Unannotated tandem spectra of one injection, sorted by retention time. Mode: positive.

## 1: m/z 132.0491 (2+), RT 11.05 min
"m/z (Th)","I(rel) %"
"87.0560","4"
"90.0556","100"
"114.0668","2"
"115.0506","1"

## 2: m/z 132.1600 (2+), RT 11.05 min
"m/z (Th)","I(rel) %"
"87.0559","4"
"90.0555","100"
"114.0665","2"
"115.0506","1"

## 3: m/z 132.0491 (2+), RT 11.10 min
"m/z (Th)","I(rel) %"
"87.0559","4"
"90.0556","100"
"114.0663","2"
"115.0506","1"

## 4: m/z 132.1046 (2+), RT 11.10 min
"m/z (Th)","I(rel) %"
"87.0560","4"
"90.0556","100"
"114.0665","2"
"115.0505","1"

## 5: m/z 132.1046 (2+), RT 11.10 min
"m/z (Th)","I(rel) %"
"87.0559","4"
"90.0555","100"
"114.0667","2"
"115.0505","1"

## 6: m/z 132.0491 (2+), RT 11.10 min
"m/z (Th)","I(rel) %"
"86.0721","1"
"87.0560","4"
"90.0555","100"
"114.0665","2"
"115.0506","1"

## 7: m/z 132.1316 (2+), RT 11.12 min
"m/z (Th)","I(rel) %"
"86.0720","1"
"87.0559","4"
"90.0556","100"
"114.0665","2"
"115.0504","2"

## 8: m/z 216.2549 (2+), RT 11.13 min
"m/z (Th)","I(rel) %"
"52.9357","8"
"56.5479","8"
"60.0726","8"
"61.2635","8"
"86.6529","9"
"87.4471","9"
"137.5320","9"
"168.7499","9"
"212.6573","100"
"226.1988","12"

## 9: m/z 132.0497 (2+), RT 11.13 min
"m/z (Th)","I(rel) %"
"86.0719","1"
"87.0559","4"
"90.0555","100"
"114.0665","3"
"115.0505","1"

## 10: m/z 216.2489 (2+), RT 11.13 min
"m/z (Th)","I(rel) %"
"51.2910","90"
"117.6317","80"
"157.0803","91"
"213.2416","100"

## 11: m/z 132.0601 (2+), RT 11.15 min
"m/z (Th)","I(rel) %"
"87.0560","3"
"90.0555","100"
"114.0666","2"
"115.0506","1"

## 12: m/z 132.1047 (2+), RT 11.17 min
"m/z (Th)","I(rel) %"
"87.0560","4"
"90.0555","100"
"114.0664","2"
"115.0507","2"

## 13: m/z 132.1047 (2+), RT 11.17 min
"m/z (Th)","I(rel) %"
"87.0560","4"
"90.0556","100"
"114.0666","2"
"115.0505","1"

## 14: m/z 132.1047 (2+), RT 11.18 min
"m/z (Th)","I(rel) %"
"87.0560","4"
"90.0556","100"
"114.0666","2"
"115.0505","1"

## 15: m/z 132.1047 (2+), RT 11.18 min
"m/z (Th)","I(rel) %"
"87.0560","4"
"90.0556","100"
"114.0667","2"
"115.0506","1"

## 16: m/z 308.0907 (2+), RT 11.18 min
"m/z (Th)","I(rel) %"
"58.9958","34"
"76.0222","98"
"84.0450","44"
"130.0502","13"
"144.0115","10"
"162.0220","65"
"179.0486","100"
"213.2956","10"
"233.0591","35"
"308.0914","58"

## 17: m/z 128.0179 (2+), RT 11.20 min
"m/z (Th)","I(rel) %"
"51.7543","1"
"98.1484","1"
"108.0117","2"
"110.0078","51"
"110.0161","7"
"110.9917","2"
"128.0178","100"
"137.0809","1"
"147.9733","1"

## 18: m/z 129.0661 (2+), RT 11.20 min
"m/z (Th)","I(rel) %"
"56.0502","8"
"83.0610","100"
"129.0660","30"

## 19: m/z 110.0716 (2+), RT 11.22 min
"m/z (Th)","I(rel) %"
"56.0503","21"
"81.0455","6"
"82.0533","5"
"83.0611","75"
"92.0171","62"
"93.0453","49"
"94.4148","2"
"110.0717","100"
"112.5563","3"
"115.4070","3"

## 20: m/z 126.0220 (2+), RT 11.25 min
"m/z (Th)","I(rel) %"
"108.0118","55"
"108.9958","2"
"126.0221","100"
"128.7255","1"

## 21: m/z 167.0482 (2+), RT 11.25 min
"m/z (Th)","I(rel) %"
"108.0119","11"
"126.0221","100"

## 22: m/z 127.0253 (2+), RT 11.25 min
"m/z (Th)","I(rel) %"
"85.0517","4"
"88.3560","2"
"109.0161","44"
"109.9993","2"
"127.0262","100"

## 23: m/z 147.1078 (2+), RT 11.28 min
"m/z (Th)","I(rel) %"
"56.0504","7"
"84.0450","100"
"101.0713","6"
"102.0550","3"
"115.4076","1"
"130.0501","71"
"134.0701","1"

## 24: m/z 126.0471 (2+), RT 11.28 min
"m/z (Th)","I(rel) %"
"108.0118","100"
"108.9957","5"

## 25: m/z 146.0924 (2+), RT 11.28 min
"m/z (Th)","I(rel) %"
"60.0564","18"
"69.0342","7"
"83.0610","2"
"86.0607","49"
"87.0447","64"
"104.0711","15"
"111.0556","6"
"128.0820","11"
"129.0661","5"
"146.0925","100"

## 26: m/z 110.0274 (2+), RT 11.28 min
"m/z (Th)","I(rel) %"
"56.0502","16"
"67.6325","2"
"74.0065","3"
"81.0454","4"
"82.0530","3"
"83.0610","53"
"92.0171","100"
"93.0453","35"
"110.0275","67"
"125.2658","2"

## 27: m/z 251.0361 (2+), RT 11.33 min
"m/z (Th)","I(rel) %"
"108.0118","5"
"126.0221","100"

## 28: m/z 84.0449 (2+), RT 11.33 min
"m/z (Th)","I(rel) %"
"56.0502","52"
"84.0450","100"

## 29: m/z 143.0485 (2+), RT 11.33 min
"m/z (Th)","I(rel) %"
"51.5465","14"
"57.5292","14"
"98.6783","14"
"116.8825","14"
"121.9825","14"
"126.0218","100"
"133.7795","17"
"137.8536","17"
"141.2676","16"
"146.6967","15"

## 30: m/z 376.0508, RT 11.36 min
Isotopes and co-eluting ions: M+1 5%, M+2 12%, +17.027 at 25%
"m/z (Th)","I(rel) %"
"108.0118","8"
"126.0222","100"
"214.3696","3"
"251.0368","54"

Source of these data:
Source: Mus musculus
Mass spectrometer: Thermo Q Exactive HF hybrid Orbitrap
Preparation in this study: Retinas (six pooled per replicate) bead-homogenized, extracted with 80% methanol, dried, reconstituted in water; HILIC (SeQuant ZIC-pHILIC) LC-MS/MS on Q Exactive HF Orbitrap.
Method: HILIC; SeQuant ZIC-pHILIC (150 x 2.1mm, 5um)
Extract: 80% methanol
Treatment: vehicle (PBS)
Health: normal control
Time: postnatal day 10
Strain: C57BL/6J
Material: Retina
Study: Postnatal hyperglycemia alters amino acid profile in retinas
Accession: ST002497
